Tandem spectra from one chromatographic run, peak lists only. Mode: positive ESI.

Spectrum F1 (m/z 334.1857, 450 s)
dominant, over 40%	317.1549, 316.2241
intermediate, 10 to 40%	171.1999, 169.1616, 167.1651, 157.1826, 141.1163, 120.1188, 119.0971, 115.1201, 113.1363, 111.0405, 109.1266, 101.0614
minor, up to 10%	299.3232, 274.2504, 260.2881, 215.1513, 149.1197, 125.1020, 123.1239, 99.1380

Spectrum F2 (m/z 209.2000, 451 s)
dominant, over 40%	191.0847, 166.9958, 149.0413
minor, up to 10%	163.2043, 151.1837

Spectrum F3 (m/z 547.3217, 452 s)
dominant, over 40%	529.3973
intermediate, 10 to 40%	530.3474, 528.4073, 487.3182, 417.2509, 184.0289
minor, up to 10%	512.2515, 511.4129, 503.3270, 501.3846, 490.2491, 489.3247, 485.4322, 470.2556, 459.4084, 311.1805

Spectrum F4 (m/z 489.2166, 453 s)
dominant, over 40%	377.0918, 321.0291
intermediate, 10 to 40%	489.2173, 433.1546, 147.0209
minor, up to 10%	165.0314

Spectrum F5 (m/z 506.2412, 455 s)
dominant, over 40%	489.2776, 488.4984
intermediate, 10 to 40%	487.4124, 471.3408
minor, up to 10%	497.9782, 469.3428, 459.4023, 447.2302, 446.3856, 445.4335, 443.4450, 433.2533, 431.2386, 429.2275, 418.3367, 417.4215, 376.1749, 375.1524, 157.1070, 137.1177, 123.1158, 115.1062

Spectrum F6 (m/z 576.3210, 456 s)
dominant, over 40%	559.3409, 558.4537, 557.5494, 541.3672, 433.1888
intermediate, 10 to 40%	540.5679, 531.4573, 518.3507, 517.4911, 516.4882, 515.6985, 513.4944, 489.0948, 476.6961, 475.4600, 457.3392, 446.3488, 445.3125, 339.3335, 331.2952, 207.1032
minor, up to 10%	523.5300

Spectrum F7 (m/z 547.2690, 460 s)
dominant, over 40%	530.5060, 529.4261, 528.4141
intermediate, 10 to 40%	512.2203, 491.3312, 489.4409, 487.3711, 459.2950, 417.3150
minor, up to 10%	538.9579, 511.2617, 502.7930, 485.5562, 361.2996, 305.1791, 215.2687, 211.1231, 184.1559

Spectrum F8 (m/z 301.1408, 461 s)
dominant, over 40%	283.2127
intermediate, 10 to 40%	284.2446, 273.3340, 259.0828, 255.2841, 245.2937, 243.2037, 241.1437, 240.1990, 215.2130, 213.1602, 191.2251, 127.1401, 123.1597
minor, up to 10%	265.2447, 256.2473, 217.1506, 207.2245, 197.1733, 165.2014, 139.0720, 109.1323

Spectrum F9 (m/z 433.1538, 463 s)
dominant, over 40%	377.0781, 335.1719
intermediate, 10 to 40%	321.0047, 279.0971
minor, up to 10%	271.1676, 244.9677, 223.0495, 215.1209

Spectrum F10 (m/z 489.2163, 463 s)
dominant, over 40%	433.1130, 377.0831
intermediate, 10 to 40%	471.4271

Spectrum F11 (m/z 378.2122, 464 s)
dominant, over 40%	360.3687, 322.1017
intermediate, 10 to 40%	361.2259, 359.3804, 321.0974, 280.1790, 248.1819, 157.1550, 141.0892, 123.1365, 115.1501, 113.0753, 111.1154, 101.0882, 97.0822
minor, up to 10%	343.2952, 318.2100, 287.2737, 224.1155, 155.0302, 137.0330, 109.1017

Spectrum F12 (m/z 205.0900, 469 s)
dominant, over 40%	187.2248, 149.0573
intermediate, 10 to 40%	163.1182, 159.2013
minor, up to 10%	163.9922, 147.1947, 135.0625, 121.1371, 105.1076, 95.1142

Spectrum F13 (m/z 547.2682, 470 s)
dominant, over 40%	529.4506
intermediate, 10 to 40%	530.4121, 528.4767, 487.2751, 459.4638, 417.3563
minor, up to 10%	512.3505, 511.4937, 491.3585, 489.4186, 485.4983, 483.4920, 473.5234, 401.4605, 389.2870

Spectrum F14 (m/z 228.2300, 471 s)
dominant, over 40%	210.1723, 170.1797
intermediate, 10 to 40%	193.2073, 182.0714, 169.1657, 123.1262
minor, up to 10%	167.0618, 116.1099, 98.1275

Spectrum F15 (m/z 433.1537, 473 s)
dominant, over 40%	415.3644, 377.0820, 335.1831
intermediate, 10 to 40%	416.2475, 397.3244, 321.0045, 279.1617
minor, up to 10%	414.3952, 398.2134, 375.3943, 373.2705, 369.2273, 345.2229, 275.2675, 271.2713, 245.0778, 223.0581, 215.1848

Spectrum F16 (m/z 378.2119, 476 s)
dominant, over 40%	361.1943, 360.2881, 157.0844, 97.0888
intermediate, 10 to 40%	359.2433, 343.2982, 336.2067, 334.2567, 320.3598, 319.2260, 318.2406, 248.1697, 231.2035, 195.2274, 142.1342, 141.1202, 111.0793, 95.0388
minor, up to 10%	342.2686, 311.3140, 196.2502, 139.0591

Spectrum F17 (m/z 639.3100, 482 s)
dominant, over 40%	583.2501
intermediate, 10 to 40%	639.3132, 582.2473, 527.1875, 526.1853
minor, up to 10%	395.0927, 394.0905, 393.0874

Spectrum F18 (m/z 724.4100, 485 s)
dominant, over 40%	707.5878, 706.6613, 638.4896, 637.8538
intermediate, 10 to 40%	715.8372, 708.8574, 705.6019, 689.6594, 666.6818, 665.8409, 664.6261, 663.5036, 635.4916, 603.4494, 594.4642, 593.2537, 591.3320, 573.2430, 548.5261, 491.4993, 490.4512, 477.8490

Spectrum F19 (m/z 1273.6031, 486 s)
dominant, over 40%	581.2432
intermediate, 10 to 40%	637.3065, 525.1800
minor, up to 10%	393.0874, 337.0224

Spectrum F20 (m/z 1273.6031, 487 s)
dominant, over 40%	637.3658
intermediate, 10 to 40%	581.3075, 525.2339

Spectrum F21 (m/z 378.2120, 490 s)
dominant, over 40%	361.2616, 360.4113, 322.0318, 115.1556, 113.0838, 99.0737
intermediate, 10 to 40%	343.1592, 342.3184, 321.1369, 319.2913, 318.1630, 248.2453, 196.2163, 195.2149, 157.1402, 141.1127, 139.1664, 123.1303, 121.1488, 111.1280, 101.0657, 95.0668

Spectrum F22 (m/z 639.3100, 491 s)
dominant, over 40%	583.2501
intermediate, 10 to 40%	639.3132, 582.2474, 527.1874, 526.1852
minor, up to 10%	395.0922, 394.0904, 393.0873

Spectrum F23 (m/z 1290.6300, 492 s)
dominant, over 40%	1276.3088, 1189.5413, 1174.1487, 1159.4618, 1029.6394, 961.4169, 815.0915, 730.6796, 683.4417, 575.5317, 490.1958
intermediate, 10 to 40%	1273.0148, 1260.3732, 1160.1367, 946.4891, 834.6171, 817.6223, 767.8118, 680.6539, 654.3914, 557.3137, 294.1693

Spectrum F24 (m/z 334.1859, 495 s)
dominant, over 40%	317.2137, 316.2523
intermediate, 10 to 40%	299.1603, 288.1759, 257.1627, 171.1970, 169.1204, 166.9598, 141.1611, 123.1224, 113.1229, 101.1001, 99.0748, 97.0991
minor, up to 10%	315.2756, 298.3029, 289.2594, 157.0628, 149.0820, 131.0935, 119.1403, 109.0929

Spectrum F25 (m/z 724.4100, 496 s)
dominant, over 40%	707.5917, 706.5971
intermediate, 10 to 40%	715.9861, 705.7339, 694.6189, 692.5966, 689.5853, 666.5653, 665.6234, 664.6312, 663.6435, 661.6036, 650.1595, 637.6815, 636.5604, 635.4612, 594.4427, 593.6072, 534.4243, 479.5024, 447.3893, 351.1446

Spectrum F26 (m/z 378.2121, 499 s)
dominant, over 40%	361.2464, 360.2677, 99.0402
intermediate, 10 to 40%	343.2602, 342.1844, 318.1306, 248.1686, 231.1148, 157.1151, 155.1487, 141.1039, 123.1251, 115.0467, 113.0754, 111.0947, 101.1293, 97.0918
minor, up to 10%	331.9666, 220.2726, 165.0717, 142.0438, 137.1641

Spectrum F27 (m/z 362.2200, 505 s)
dominant, over 40%	241.2725, 120.0890, 119.0857
intermediate, 10 to 40%	240.2691

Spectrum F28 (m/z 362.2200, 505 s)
dominant, over 40%	345.1678, 240.2753, 120.1290, 119.0520
intermediate, 10 to 40%	344.2651, 157.1303, 112.9683, 111.1290, 101.0147, 99.1016, 97.1207
minor, up to 10%	334.2195, 327.2020, 303.2302, 302.1465, 287.1712, 243.3065, 215.1284, 181.1518, 132.1351, 115.0926, 83.1059

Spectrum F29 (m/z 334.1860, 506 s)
dominant, over 40%	317.2222, 316.2829, 97.1190
intermediate, 10 to 40%	306.2748, 274.1430, 171.0864, 169.1358, 167.1516, 157.1097, 131.0977, 123.1066, 115.1057, 109.0590, 101.0499, 99.1064, 95.1107
minor, up to 10%	299.1954, 298.1884, 271.2220, 267.2485, 257.2270, 209.2094

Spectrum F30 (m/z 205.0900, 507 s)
dominant, over 40%	187.1806, 149.1356
intermediate, 10 to 40%	177.1972, 163.2135, 145.0433, 135.0769, 123.1386
minor, up to 10%	159.1750, 147.0988, 97.0978

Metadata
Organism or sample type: Homo sapiens
MS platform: LTQ Orbitrap Velos
Study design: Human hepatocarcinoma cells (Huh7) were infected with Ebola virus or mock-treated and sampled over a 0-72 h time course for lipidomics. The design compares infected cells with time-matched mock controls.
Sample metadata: method: lipidomics LC-MS/MS positive mode, LTQ Orbitrap Velos; extract: chloroform/methanol lipid phase (MPLEx); time: 0 h; material: hepatocarcinoma cell line cells; treatment: mock infection (no virus)
Project: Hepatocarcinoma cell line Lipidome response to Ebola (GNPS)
